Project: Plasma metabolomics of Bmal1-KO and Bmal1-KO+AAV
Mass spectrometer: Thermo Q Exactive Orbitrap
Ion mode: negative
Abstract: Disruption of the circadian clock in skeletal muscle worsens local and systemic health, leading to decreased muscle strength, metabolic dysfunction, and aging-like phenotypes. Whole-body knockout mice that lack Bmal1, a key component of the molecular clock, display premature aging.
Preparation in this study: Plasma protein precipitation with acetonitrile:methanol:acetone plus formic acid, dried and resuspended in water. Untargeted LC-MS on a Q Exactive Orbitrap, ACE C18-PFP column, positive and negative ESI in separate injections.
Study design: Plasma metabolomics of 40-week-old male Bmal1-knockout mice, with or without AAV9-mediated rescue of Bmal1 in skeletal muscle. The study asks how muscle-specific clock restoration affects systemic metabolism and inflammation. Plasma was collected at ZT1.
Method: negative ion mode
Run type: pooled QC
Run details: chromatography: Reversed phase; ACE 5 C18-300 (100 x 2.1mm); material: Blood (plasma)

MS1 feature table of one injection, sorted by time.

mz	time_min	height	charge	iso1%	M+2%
72.992	4.00	4.0e4	-	-	-
92.006	4.03	4.9e4	-	-	-
72.992	4.05	4.3e4	-	-	-
222.096	4.07	8.3e4	-	-	-
89.991	4.07	7.9e4	-	-	-
92.006	4.08	4.8e4	-	-	-
72.992	4.10	3.9e4	-	-	-
96.960	4.14	1.1e5	-	-	-
200.009	4.14	5.1e4	-	-	-
92.006	4.14	4.7e4	-	-	-
254.064	4.14	2.6e4	-	-	-
278.025	4.15	6.7e4	1	11	-
227.028	4.15	4.5e4	-	-	-
307.091	4.15	2.3e4	-	-	-
90.027	4.15	4.1e4	-	-	-
272.008	4.15	3.5e4	-	-	-
346.012	4.16	2.3e4	-	-	-
93.007	4.17	2.7e4	-	-	-
238.091	4.21	2.6e4	-	-	-
92.006	4.24	4.7e4	-	-	-
72.992	4.25	4.1e4	-	-	-
92.006	4.28	4.6e4	-	-	-
89.991	4.33	7.0e4	-	-	-
90.027	4.33	4.3e4	-	-	-
72.992	4.34	3.7e4	-	-	-
92.006	4.35	5.1e4	-	-	-
90.027	4.38	4.5e4	-	-	-
89.991	4.38	6.8e4	-	-	-
89.991	4.42	7.3e4	-	-	-
72.992	4.50	3.9e4	-	-	-
100.004	4.51	5.8e4	-	-	-
92.006	4.56	5.1e4	-	-	-
89.991	4.58	7.8e4	-	-	-
72.992	4.58	3.4e4	-	-	-
172.958	4.58	2.5e4	-	-	-
183.027	4.59	2.2e4	-	-	-
72.992	4.61	4.1e4	-	-	-
93.007	4.61	2.6e4	-	-	-
92.006	4.66	5.1e4	-	-	-
96.960	4.68	9.8e4	-	-	-
93.007	4.71	2.2e4	-	-	-
92.006	4.83	5.0e4	-	-	-
72.992	4.83	3.4e4	-	-	-
93.007	4.85	2.6e4	-	-	-
96.960	4.86	1.0e5	-	-	-
89.991	4.86	7.8e4	-	-	-
72.992	4.90	4.0e4	-	-	-
93.007	4.90	2.5e4	-	-	-
93.007	4.93	2.6e4	-	-	-
89.991	4.94	7.2e4	-	-	-
93.007	4.95	2.5e4	-	-	-
93.007	5.00	2.3e4	-	-	-
90.027	5.03	4.5e4	-	-	-
89.991	5.07	7.8e4	-	-	-
92.006	5.07	5.2e4	-	-	-
72.992	5.09	3.7e4	-	-	-
89.991	5.09	7.5e4	-	-	-
131.035	5.09	6.7e4	-	-	-
92.006	5.13	4.7e4	-	-	-
96.960	5.18	8.8e4	-	-	-
92.006	5.18	5.1e4	-	-	-
96.960	5.21	1.0e5	-	-	-
329.128	5.29	1.6e5	1	17	6
365.105	5.29	1.3e5	1	17	-
443.121	5.29	5.9e4	1	20	-
207.088	5.30	5.9e4	1	10	-
392.124	5.30	3.0e4	-	-	-
89.991	5.30	7.4e4	-	-	-
367.101	5.31	4.7e4	1	21	-
96.960	5.33	9.7e4	-	-	-
93.007	5.33	2.5e4	-	-	-
72.992	5.35	4.1e4	-	-	-
93.007	5.36	2.1e4	-	-	-
72.992	5.38	2.9e4	-	-	-
144.066	5.39	3.0e4	-	-	-
164.956	5.40	3.7e4	-	-	-
72.992	5.43	4.1e4	-	-	-
92.006	5.43	5.1e4	-	-	-
92.006	5.46	5.0e4	-	-	-
289.936	5.46	2.0e4	-	-	-
72.992	5.48	3.8e4	-	-	-
93.007	5.49	2.6e4	-	-	-
89.991	5.50	8.3e4	-	-	-
90.027	5.50	4.9e4	-	-	-
424.920	5.53	2.5e4	-	-	-
72.992	5.54	3.8e4	-	-	-
312.942	5.58	2.7e4	-	-	-
96.960	5.60	9.4e4	-	-	-
92.006	5.60	5.1e4	-	-	-
90.992	5.61	3.8e4	-	-	-
93.007	5.61	2.5e4	-	-	-
88.003	5.63	2.2e4	-	-	-
89.991	5.66	7.8e4	-	-	-
96.960	5.69	8.7e4	-	-	-
89.991	5.70	7.2e4	-	-	-
92.006	5.70	5.3e4	-	-	-
99.008	5.73	3.6e4	-	-	-
93.007	5.73	2.6e4	-	-	-
96.960	5.74	8.6e4	-	-	-
89.991	5.74	7.0e4	-	-	-
96.960	5.76	8.7e4	-	-	-
92.006	5.77	5.2e4	-	-	-
72.992	5.78	6.0e4	-	-	-
128.035	5.79	6.0e4	-	-	-
250.075	5.79	5.7e4	1	14	-
318.062	5.79	2.3e4	-	-	-
446.904	5.79	2.0e4	-	-	-
96.960	5.80	8.1e4	-	-	-
90.027	5.80	4.9e4	-	-	-
93.007	5.80	2.5e4	-	-	-
96.960	5.81	8.2e4	-	-	-
99.008	5.81	3.2e4	-	-	-
92.006	5.83	4.5e4	-	-	-
83.036	5.84	3.1e4	-	-	-
311.044	5.86	3.5e4	1	8	-
96.960	5.88	7.5e4	-	-	-
89.991	5.88	5.5e4	-	-	-
88.003	5.89	7.4e4	-	-	-
96.960	5.91	7.4e4	-	-	-
92.006	5.93	5.0e4	-	-	-
118.998	5.96	4.1e4	-	-	-
96.960	5.97	7.6e4	-	-	-
96.960	6.01	7.9e4	-	-	-
191.019	6.03	1.5e5	1	8	-
205.035	6.03	5.5e4	1	5	-
92.006	6.04	5.4e4	-	-	-
99.020	6.06	2.2e4	-	-	-
96.960	6.08	7.2e4	-	-	-
92.006	6.11	5.2e4	-	-	-
250.075	6.12	3.9e4	1	19	-
172.958	6.14	3.0e4	-	-	-
145.930	6.14	2.4e4	-	-	-
96.960	6.15	7.0e4	-	-	-
160.842	6.16	3.3e4	-	-	-
170.871	6.16	2.1e4	-	-	-
314.094	6.18	4.8e4	1	12	36
384.935	6.18	3.8e4	-	-	-
324.123	6.18	6.9e4	1	16	-
389.149	6.18	1.5e5	1	20	5
343.144	6.18	9.5e4	1	14	-
406.139	6.18	3.2e4	1	24	-
221.104	6.18	2.4e4	-	-	-
457.137	6.19	3.2e4	1	24	-
310.930	6.22	3.8e4	-	-	-
235.926	6.22	1.3e5	-	-	-
162.839	6.22	7.4e4	-	-	-
160.842	6.22	7.0e4	-	-	-
289.936	6.22	5.4e4	-	-	-
170.871	6.22	4.2e4	-	-	-
179.936	6.22	3.7e4	-	-	-
136.910	6.22	3.2e4	-	-	-
126.881	6.22	3.0e4	-	-	-
172.868	6.22	2.7e4	-	-	-
160.842	6.25	3.3e4	-	-	-
162.839	6.25	2.8e4	-	-	-
378.917	6.25	2.7e4	-	-	-
96.960	6.26	7.5e4	-	-	-
132.030	6.26	2.2e4	-	-	-
72.992	6.27	1.4e5	-	-	-
103.003	6.27	7.6e4	-	-	-
89.991	6.27	3.9e4	-	-	-
85.004	6.27	2.4e4	-	-	-
130.014	6.28	8.1e4	1	4	-
118.014	6.28	4.1e4	-	-	-
112.004	6.28	3.3e4	-	-	-
169.025	6.28	2.4e4	-	-	-
452.922	6.28	2.6e4	-	-	-
316.947	6.29	7.7e4	1	8	-
283.120	6.29	3.4e4	1	17	-
84.990	6.29	3.8e4	-	-	-
160.842	6.30	1.7e5	-	-	-
162.839	6.30	1.6e5	-	-	-
170.871	6.30	7.2e4	-	-	-
258.915	6.30	6.2e4	-	-	-
126.881	6.30	5.5e4	-	-	-
128.878	6.30	3.4e4	-	-	-
188.933	6.30	3.2e4	-	-	-
192.928	6.30	2.9e4	-	-	-
180.899	6.31	1.0e5	-	-	-
136.910	6.31	5.6e4	-	-	-
172.868	6.31	4.2e4	-	-	-
182.896	6.31	3.6e4	-	-	-
326.903	6.31	3.2e4	-	-	-
157.025	6.31	2.3e4	-	-	-
394.890	6.31	2.1e4	-	-	-
164.927	6.31	9.7e4	-	-	-
92.927	6.31	9.3e4	-	-	-
96.960	6.31	6.9e4	-	-	-
94.925	6.31	5.8e4	-	-	-
238.931	6.31	5.5e4	-	-	-
166.924	6.31	3.1e4	-	-	-
148.949	6.31	2.9e4	-	-	-
306.919	6.31	2.9e4	-	-	-
92.006	6.33	5.1e4	-	-	-
215.032	6.34	2.2e4	-	-	-
180.899	6.35	1.4e5	-	-	-
128.959	6.35	1.2e5	-	-	-
132.868	6.35	1.1e5	-	-	-
170.870	6.35	1.0e5	-	-	-
134.865	6.35	8.9e4	-	-	-
136.910	6.35	7.2e4	-	-	-
164.836	6.35	6.8e4	-	-	-
102.948	6.35	6.8e4	-	-	-
172.867	6.35	6.2e4	-	-	-
126.881	6.35	6.0e4	-	-	-
179.056	6.35	5.3e4	-	-	-
182.896	6.35	4.3e4	-	-	-
102.019	6.35	4.3e4	-	-	-
144.943	6.35	3.9e4	-	-	-
136.863	6.35	3.3e4	-	-	-
119.035	6.35	2.6e4	-	-	-
138.907	6.35	2.3e4	-	-	-
191.930	6.35	2.1e4	-	-	-
195.051	6.35	2.0e4	-	-	-
105.019	6.35	2.0e4	-	-	-
316.021	6.35	1.3e5	1	9	-
310.001	6.35	4.5e4	-	-	-
139.015	6.35	2.8e4	-	-	-
384.008	6.35	2.7e4	-	-	-
254.053	6.36	1.0e5	-	-	-
248.032	6.36	3.6e4	1	14	-
451.139	6.36	3.5e4	1	10	-
296.037	6.36	2.4e4	-	-	-
170.322	6.36	2.1e4	-	-	-
169.858	6.36	2.1e4	-	-	-
315.014	6.36	2.1e4	-	-	-
290.019	6.36	2.0e4	-	-	-
94.925	6.36	1.3e5	-	-	-
222.030	6.36	7.3e4	-	-	-
230.047	6.36	5.5e4	-	-	-
431.159	6.36	5.4e4	-	-	-
268.089	6.36	3.1e4	-	-	-
295.044	6.36	2.9e4	-	-	-
224.027	6.36	2.7e4	-	-	-
168.076	6.36	2.4e4	-	-	-
364.025	6.36	2.1e4	-	-	-
153.065	6.37	1.2e5	-	-	-
695.305	6.37	6.1e4	1	29	-
707.346	6.37	6.1e4	1	17	-
493.127	6.37	3.7e4	-	-	-
436.022	6.37	3.2e4	-	-	-
570.213	6.37	2.6e4	-	-	-
280.089	6.37	2.5e4	-	-	-
419.122	6.37	2.4e4	-	-	-
255.069	6.37	1.2e5	-	-	-
237.075	6.37	1.2e5	-	-	-
374.053	6.37	9.9e4	1	10	-
701.326	6.37	9.9e4	1	22	-
368.035	6.37	8.5e4	1	10	-
294.029	6.37	7.2e4	-	-	-
284.072	6.37	7.0e4	1	17	-
425.140	6.37	6.6e4	1	13	-
576.232	6.37	5.5e4	1	22	-
582.252	6.37	4.6e4	1	16	-
351.132	6.37	4.0e4	1	22	-
266.079	6.37	3.9e4	-	-	-
171.088	6.37	3.1e4	-	-	-
216.097	6.37	3.1e4	-	-	-
499.146	6.37	2.9e4	-	-	-
186.086	6.37	2.8e4	-	-	-
278.051	6.37	2.8e4	1	32	-
689.285	6.37	2.1e4	-	-	-
324.029	6.37	2.1e4	-	-	-
220.092	6.37	2.0e4	-	-	-
249.049	6.37	5.7e4	-	-	-
457.159	6.37	4.8e4	-	-	-
442.041	6.37	3.7e4	-	-	-
362.016	6.37	2.2e4	-	-	-
282.105	6.38	1.0e5	-	-	-
276.085	6.38	3.9e4	1	22	-
201.038	6.39	3.2e4	-	-	-
187.061	6.39	2.6e4	-	-	-
224.999	6.40	6.6e4	-	-	-
83.036	6.43	2.7e4	-	-	-
180.899	6.43	7.9e4	-	-	-
238.931	6.43	7.5e4	-	-	-
170.942	6.43	6.6e4	-	-	-
92.927	6.43	5.2e4	-	-	-
170.871	6.43	4.3e4	-	-	-
306.919	6.43	4.1e4	-	-	-
94.925	6.43	4.0e4	-	-	-
136.910	6.43	3.4e4	-	-	-
182.896	6.43	2.6e4	-	-	-
240.928	6.43	2.1e4	-	-	-
215.032	6.43	2.0e4	-	-	-
92.006	6.44	5.8e4	-	-	-
98.024	6.51	3.9e4	-	-	-
96.009	6.51	2.6e4	-	-	-
90.027	6.53	4.9e4	-	-	-
92.006	6.56	5.2e4	-	-	-
122.036	6.56	2.0e4	-	-	-
88.003	6.57	1.6e5	-	-	-
84.008	6.57	1.5e5	1	5	-
99.020	6.57	3.6e4	-	-	-
86.024	6.57	2.7e4	-	-	-
96.960	6.58	7.1e4	-	-	-
191.057	6.58	3.8e4	-	-	-
208.083	6.58	2.6e4	-	-	-
209.090	6.58	2.1e4	-	-	-
278.083	6.58	2.0e4	-	-	-
210.096	6.59	3.1e4	-	-	-
96.960	6.60	6.8e4	-	-	-
122.036	6.66	2.2e4	-	-	-
96.969	6.68	9.9e4	-	-	-
92.927	6.71	5.3e4	-	-	-
94.925	6.71	3.5e4	-	-	-
213.025	6.72	2.0e4	-	-	-
160.842	6.72	3.2e4	-	-	-
188.093	6.72	2.5e4	-	-	-
138.031	6.74	2.2e4	-	-	-
92.927	6.74	1.7e5	-	-	-
162.839	6.74	1.7e5	-	-	-
180.899	6.74	1.7e5	-	-	-
94.925	6.74	1.2e5	-	-	-
170.871	6.74	1.0e5	-	-	-
136.910	6.74	8.2e4	-	-	-
96.960	6.74	7.1e4	-	-	-
258.915	6.74	6.5e4	-	-	-
179.056	6.74	6.4e4	-	-	-
172.867	6.74	6.3e4	-	-	-
126.881	6.74	5.4e4	-	-	-
182.896	6.74	4.8e4	-	-	-
326.903	6.74	4.1e4	-	-	-
188.933	6.74	3.4e4	-	-	-
177.040	6.74	3.4e4	-	-	-
229.916	6.74	3.3e4	-	-	-
347.003	6.74	3.1e4	-	-	-
166.924	6.74	2.9e4	-	-	-
144.943	6.74	2.9e4	-	-	-
394.890	6.74	2.8e4	-	-	-
138.907	6.74	2.7e4	-	-	-
264.934	6.74	2.5e4	-	-	-
215.032	6.74	2.4e4	-	-	-
146.923	6.74	2.3e4	-	-	-
195.051	6.74	2.2e4	-	-	-
240.928	6.74	2.1e4	-	-	-
232.914	6.74	2.0e4	-	-	-
127.015	6.75	3.0e4	-	-	-
222.096	6.75	1.2e5	1	15	-
92.006	6.76	5.4e4	-	-	-
217.084	6.77	4.6e4	1	18	-
200.057	6.77	4.4e4	1	16	-
96.969	6.77	9.5e4	-	-	-
332.078	6.78	5.8e4	1	14	-
83.036	6.78	2.8e4	-	-	-
98.024	6.78	4.4e4	-	-	-
142.051	6.78	3.1e4	-	-	-
141.030	6.79	8.8e4	-	-	-
114.019	6.79	5.1e4	-	-	-
113.035	6.79	4.1e4	-	-	-
96.009	6.79	2.7e4	-	-	-
153.030	6.79	2.1e4	-	-	-
180.899	6.80	9.8e4	-	-	-
170.871	6.80	5.8e4	-	-	-
92.927	6.80	5.5e4	-	-	-
136.910	6.80	4.7e4	-	-	-
126.881	6.80	3.7e4	-	-	-
94.925	6.80	3.4e4	-	-	-
182.896	6.80	2.9e4	-	-	-
138.907	6.80	2.1e4	-	-	-
264.934	6.80	2.2e4	-	-	-
122.036	6.81	2.5e4	-	-	-
96.960	6.82	6.5e4	-	-	-
96.969	6.82	9.8e4	-	-	-
96.969	6.86	9.0e4	-	-	-
264.091	6.86	3.4e4	1	18	-
96.969	6.88	8.7e4	-	-	-
147.066	6.88	2.1e4	-	-	-
92.006	6.88	5.5e4	-	-	-
371.077	6.89	9.3e4	1	16	16
144.066	6.90	2.3e4	-	-	-
439.064	6.90	2.0e4	-	-	-
471.116	6.90	2.6e4	1	21	-
357.123	6.91	2.9e4	-	-	-
122.036	6.91	2.7e4	-	-	-
171.012	6.91	2.2e4	-	-	-
125.035	6.91	6.3e4	-	-	-
238.091	6.91	5.0e4	1	14	-
207.088	6.91	3.9e4	-	-	-
236.078	6.91	3.4e4	-	-	-
149.024	6.91	2.0e4	-	-	-
393.100	6.92	3.3e4	-	-	-
237.084	6.92	2.6e4	-	-	-
197.963	6.94	3.5e4	-	-	-
96.969	6.95	8.7e4	-	-	-
180.899	6.96	7.8e4	-	-	-
136.910	6.96	3.9e4	-	-	-
182.896	6.96	2.5e4	-	-	-
96.969	6.97	8.7e4	-	-	-
92.006	6.99	5.2e4	-	-	-
83.036	6.99	2.4e4	-	-	-
222.096	6.99	1.0e5	1	14	-
127.051	7.00	2.3e4	-	-	-
72.992	7.01	9.1e4	-	-	-
96.969	7.01	9.0e4	-	-	-
123.020	7.01	2.8e4	-	-	-
92.927	7.02	2.8e4	-	-	-
111.020	7.02	4.2e4	-	-	-
152.046	7.02	2.5e4	-	-	-
96.960	7.03	5.5e4	-	-	-
